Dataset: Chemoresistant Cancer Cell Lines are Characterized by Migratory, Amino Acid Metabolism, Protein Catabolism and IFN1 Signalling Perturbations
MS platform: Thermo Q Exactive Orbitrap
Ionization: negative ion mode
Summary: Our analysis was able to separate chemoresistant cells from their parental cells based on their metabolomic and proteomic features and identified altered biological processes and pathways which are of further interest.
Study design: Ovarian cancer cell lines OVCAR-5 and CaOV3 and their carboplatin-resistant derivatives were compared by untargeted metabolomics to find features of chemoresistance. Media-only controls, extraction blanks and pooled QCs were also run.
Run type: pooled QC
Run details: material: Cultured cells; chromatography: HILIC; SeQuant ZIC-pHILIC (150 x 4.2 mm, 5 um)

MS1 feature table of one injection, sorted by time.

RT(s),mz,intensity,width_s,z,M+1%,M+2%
193,394.695,9.8e5,18,-,-,-
193,719.485,9.0e5,16,-,-,-
193,474.090,7.5e5,11,-,-,-
193,714.507,6.7e5,10,-,-,-
193,95.950,5.5e5,7,-,-,-
194,309.173,1.8e6,23,-,-,-
194,286.273,1.4e6,22,-,-,-
194,327.232,1.2e6,14,-,-,-
194,95.952,1.0e6,15,-,-,-
194,157.123,8.7e5,11,-,-,-
194,183.012,7.2e5,6,-,-,-
195,265.177,1.9e6,15,-,-,-
195,816.537,1.2e6,13,-,-,-
195,372.196,1.1e6,15,-,-,-
195,355.284,9.3e5,10,-,-,-
195,418.316,2.6e6,25,1,35,-
195,587.515,8.1e5,6,-,-,-
195,561.024,7.8e5,9,-,-,-
196,766.526,1.2e6,16,-,-,-
196,532.994,1.1e6,17,-,-,-
196,845.571,1.1e6,12,-,-,-
196,722.510,1.0e6,21,-,-,-
196,96.957,8.7e5,13,-,-,-
196,303.233,8.6e5,12,-,-,-
196,92.067,5.5e5,11,-,-,-
197,715.608,3.1e6,18,-,-,-
197,624.457,1.2e6,14,-,-,-
198,336.326,3.3e6,35,1,27,-
198,375.311,3.0e6,27,-,-,-
198,821.572,2.3e6,54,-,-,-
198,793.540,2.2e6,29,1,31,-
198,442.063,1.7e6,15,-,-,-
198,251.201,1.5e6,14,-,-,-
198,348.283,1.3e6,16,-,-,-
198,344.165,1.2e6,14,-,-,-
198,742.538,1.1e6,17,-,-,-
198,343.321,9.4e5,9,-,-,-
198,328.232,7.4e5,18,-,-,-
198,388.154,6.4e5,5,-,-,-
198,611.524,6.0e5,7,-,-,-
199,444.061,2.2e6,11,-,-,-
199,437.247,2.0e6,20,-,-,-
199,254.221,1.3e6,12,-,-,-
199,848.595,1.0e6,30,-,-,-
199,658.515,9.8e5,7,-,-,-
199,595.424,9.3e5,18,-,-,-
200,365.245,1.4e6,19,-,-,-
200,630.484,1.2e6,14,-,-,-
200,470.095,1.1e6,17,-,-,-
200,305.248,1.0e6,13,-,-,-
201,255.188,3.1e6,9,-,-,-
201,452.331,8.7e5,6,-,-,-
201,446.059,8.3e5,14,-,-,-
202,586.512,3.3e6,12,-,-,-
202,283.202,2.5e6,7,-,-,-
202,283.221,2.3e6,19,-,-,-
202,341.305,1.7e6,15,-,-,-
202,393.276,1.6e6,20,-,-,-
202,371.278,1.5e6,23,-,-,-
202,295.227,1.4e6,14,-,-,-
202,267.233,1.4e6,20,-,-,-
203,659.545,3.0e6,23,1,44,-
203,299.258,2.4e6,16,-,-,-
203,716.610,1.8e6,14,-,-,-
203,226.164,9.0e5,39,-,-,-
203,420.295,8.6e5,15,-,-,-
203,239.201,7.1e5,7,-,-,-
203,189.104,6.9e5,9,-,-,-
204,248.079,3.4e6,16,2,40,-
204,223.170,1.4e6,14,-,-,-
204,557.477,1.2e6,16,-,-,-
204,375.272,1.2e6,27,-,-,-
204,343.169,7.9e5,14,-,-,-
204,213.185,2.6e6,9,-,-,-
204,269.212,2.3e6,16,-,-,-
204,239.128,1.8e6,10,-,-,-
204,761.545,1.3e6,10,-,-,-
204,391.289,5.6e5,9,-,-,-
205,192.162,2.1e6,14,-,-,-
205,763.559,1.7e6,21,-,-,-
205,403.305,1.6e6,22,-,-,-
205,694.566,1.1e6,27,-,-,-
205,227.213,1.0e6,24,-,-,-
205,236.610,9.1e5,12,-,-,-
206,315.290,2.8e6,29,-,-,-
206,536.149,1.3e6,9,-,-,-
206,258.241,1.2e6,32,-,-,-
206,677.495,9.3e5,4,-,-,-
206,301.217,9.2e5,6,-,-,-
207,390.285,3.4e6,25,-,-,-
207,371.298,2.5e6,13,2,53,-
207,449.215,2.0e6,19,-,-,-
207,221.154,1.7e6,10,-,-,-
207,760.545,1.1e6,12,-,-,-
207,538.148,9.5e5,13,-,-,-
207,572.125,9.2e5,7,-,-,-
208,271.227,3.0e6,20,-,-,-
208,357.784,2.5e6,14,-,-,-
208,359.306,1.2e6,29,-,-,-
208,522.282,1.1e6,16,-,-,-
208,301.238,1.1e6,19,-,-,-
209,255.284,3.0e6,5,-,-,-
209,192.126,2.0e6,12,-,-,-
209,483.193,1.9e6,14,-,-,-
209,574.124,1.5e6,12,-,-,-
209,448.220,1.4e6,14,-,-,-
209,255.173,1.4e6,10,-,-,-
209,598.306,1.1e6,22,-,-,-
209,96.325,6.8e5,12,-,-,-
210,205.159,2.3e6,33,-,-,-
210,244.137,1.9e6,10,-,-,-
210,116.934,7.4e5,9,-,-,-
211,485.191,1.6e6,12,-,-,-
211,345.264,1.5e6,14,-,-,-
211,272.072,1.5e6,8,-,-,-
211,183.170,1.4e6,7,-,-,-
212,261.049,1.1e6,5,-,-,-
212,373.965,1.0e6,7,-,-,-
212,748.526,8.6e5,14,-,-,-
212,343.321,8.4e5,13,-,-,-
212,129.055,7.0e5,35,-,-,-
213,369.969,1.9e6,10,-,-,-
213,724.597,1.4e6,9,-,-,-
213,460.900,1.3e6,11,-,-,-
213,273.629,1.0e6,8,-,-,-
214,371.967,2.3e6,10,-,-,-
214,269.139,1.1e6,14,-,-,-
214,761.545,9.7e5,7,-,-,-
214,458.902,8.7e5,10,-,-,-
214,301.218,8.2e5,6,-,-,-
214,263.047,7.0e5,10,-,-,-
214,255.269,2.1e6,13,-,-,-
214,183.161,2.0e6,9,-,-,-
214,183.107,2.0e6,5,-,-,-
214,255.180,1.9e6,9,-,-,-
214,243.196,1.1e6,9,-,-,-
214,184.133,1.0e6,8,-,-,-
214,494.591,9.6e5,29,-,-,-
214,233.154,7.8e5,17,-,-,-
215,597.303,2.5e6,22,-,-,-
215,241.181,2.0e6,11,-,-,-
215,183.112,1.6e6,8,-,-,-
215,283.306,1.3e6,14,-,-,-
215,392.697,9.7e5,63,-,-,-
215,211.133,8.7e5,14,-,-,-
215,168.115,8.3e5,11,-,-,-
215,822.576,7.4e5,21,-,-,-
216,287.139,1.3e6,10,-,-,-
216,718.485,7.2e5,7,-,-,-
216,722.511,5.7e5,7,-,-,-
217,255.255,2.2e6,17,-,-,-
217,203.869,8.9e5,15,-,-,-
217,462.898,7.2e5,8,-,-,-
217,227.189,5.9e5,15,-,-,-
217,215.038,4.3e5,5,-,-,-
218,486.343,3.3e6,28,-,-,-
218,283.296,2.0e6,18,-,-,-
218,255.196,1.6e6,11,-,-,-
218,367.064,1.6e6,9,-,-,-
218,331.275,9.3e5,23,-,-,-
218,376.250,8.0e5,8,-,-,-
218,329.236,5.6e5,11,-,-,-
219,181.123,2.6e6,8,-,-,-
219,667.532,2.1e6,19,1,45,-
219,463.015,9.2e5,10,-,-,-
219,343.170,6.5e5,13,-,-,-
219,478.624,6.4e5,18,-,-,-
220,169.123,1.9e6,11,-,-,-
220,337.238,5.6e5,11,-,-,-
220,181.053,5.1e5,8,-,-,-
221,253.144,1.7e6,10,-,-,-
221,713.574,1.4e6,17,-,-,-
221,242.910,5.8e5,14,-,-,-
221,741.603,5.3e5,15,-,-,-
221,480.307,5.2e5,12,-,-,-
221,351.216,4.3e5,5,-,-,-
221,524.276,3.8e5,6,-,-,-
222,478.293,1.5e6,28,-,-,-
222,685.542,1.2e6,16,-,-,-
222,329.190,1.1e6,12,-,-,-
222,487.346,9.4e5,25,-,-,-
222,791.526,4.5e5,12,-,-,-
223,723.594,2.2e6,30,-,-,-
223,498.288,1.9e6,16,1,29,-
223,563.559,1.5e6,23,-,-,-
223,215.165,1.1e6,16,-,-,-
223,436.281,8.0e5,22,-,-,-
223,461.331,6.6e5,16,-,-,-
223,312.299,3.9e5,8,-,-,-
223,98.933,1.2e6,6,-,-,-
223,584.355,1.1e6,25,-,-,-
223,500.277,1.1e6,24,-,-,-
223,187.134,6.5e5,11,-,-,-
223,794.546,5.8e5,10,-,-,-
223,294.800,4.8e5,5,-,-,-
223,392.265,4.1e5,8,-,-,-
224,198.865,8.8e5,24,-,-,-
224,372.733,5.2e5,14,-,-,-
225,179.071,6.0e5,14,-,-,-
226,458.311,8.4e5,17,-,-,-
